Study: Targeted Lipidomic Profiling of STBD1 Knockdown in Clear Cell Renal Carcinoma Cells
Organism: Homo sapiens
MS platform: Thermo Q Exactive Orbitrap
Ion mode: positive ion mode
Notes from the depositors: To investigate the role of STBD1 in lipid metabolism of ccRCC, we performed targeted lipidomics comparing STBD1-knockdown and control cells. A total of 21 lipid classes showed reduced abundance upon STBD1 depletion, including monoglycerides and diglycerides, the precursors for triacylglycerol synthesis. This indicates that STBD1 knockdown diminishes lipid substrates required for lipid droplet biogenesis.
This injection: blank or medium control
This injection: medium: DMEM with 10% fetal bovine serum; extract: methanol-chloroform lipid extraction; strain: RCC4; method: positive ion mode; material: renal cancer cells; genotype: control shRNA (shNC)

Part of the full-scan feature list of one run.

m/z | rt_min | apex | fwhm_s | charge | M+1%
744.5118 | 3.52 | 4.3e4 | 20 | 2 | 91
322.3470 | 3.52 | 3.2e4 | 8 | - | -
453.2292 | 3.55 | 2.5e5 | 58 | - | -
338.0927 | 3.55 | 5.5e4 | 58 | - | -
697.1815 | 3.55 | 3.0e4 | 32 | 3 | 129
501.3248 | 3.55 | 2.1e4 | 10 | - | -
746.2142 | 3.58 | 2.6e4 | 30 | - | -
404.3503 | 3.58 | 1.8e4 | 12 | - | -
723.0002 | 3.60 | 3.0e4 | 20 | - | -
579.7689 | 3.60 | 3.0e4 | 24 | 3 | 70
941.6950 | 3.60 | 2.4e4 | 27 | 2 | 125
761.2239 | 3.60 | 1.9e4 | 37 | - | -
316.3094 | 3.63 | 3.4e5 | 13 | 2 | 43
868.6478 | 3.63 | 1.7e5 | 27 | 2 | 108
585.1099 | 3.63 | 9.5e4 | 24 | 3 | 102
870.1525 | 3.63 | 3.8e4 | 25 | - | -
455.3351 | 3.63 | 3.4e4 | 12 | 1 | 31
409.2929 | 3.63 | 2.0e4 | 17 | - | -
682.5063 | 3.66 | 4.2e4 | 32 | 3 | 95
631.6119 | 3.66 | 4.1e4 | 13 | 1 | 40
294.7701 | 3.66 | 3.1e4 | 17 | 2 | 36
628.1958 | 3.66 | 3.1e4 | 15 | 1 | 53
284.2949 | 3.69 | 4.2e4 | 15 | 1 | 14
633.8080 | 3.69 | 3.6e4 | 30 | 1 | 39
552.4033 | 3.69 | 3.0e4 | 14 | 1 | 34
745.8797 | 3.69 | 2.2e4 | 32 | 1 | 41
722.4987 | 3.72 | 3.7e4 | 20 | 1 | 32
588.5339 | 3.72 | 3.3e4 | 17 | 1 | 41
619.1328 | 3.72 | 2.9e4 | 29 | 3 | 123
700.4854 | 3.72 | 2.6e4 | 20 | 2 | 69
1014.7430 | 3.72 | 1.9e4 | 22 | 2 | 91
667.8308 | 3.74 | 4.0e4 | 27 | 3 | 88
919.6818 | 3.74 | 3.4e4 | 27 | 2 | 91
731.2042 | 3.74 | 2.5e4 | 34 | 3 | 174
607.5759 | 3.77 | 2.9e4 | 9 | - | -
585.5940 | 3.83 | 6.9e4 | 15 | 1 | 43
605.4604 | 3.83 | 2.9e4 | 30 | - | -
668.4996 | 3.83 | 2.8e4 | 27 | - | -
653.8244 | 3.83 | 2.5e4 | 29 | - | -
678.4726 | 3.83 | 1.9e4 | 29 | 2 | 59
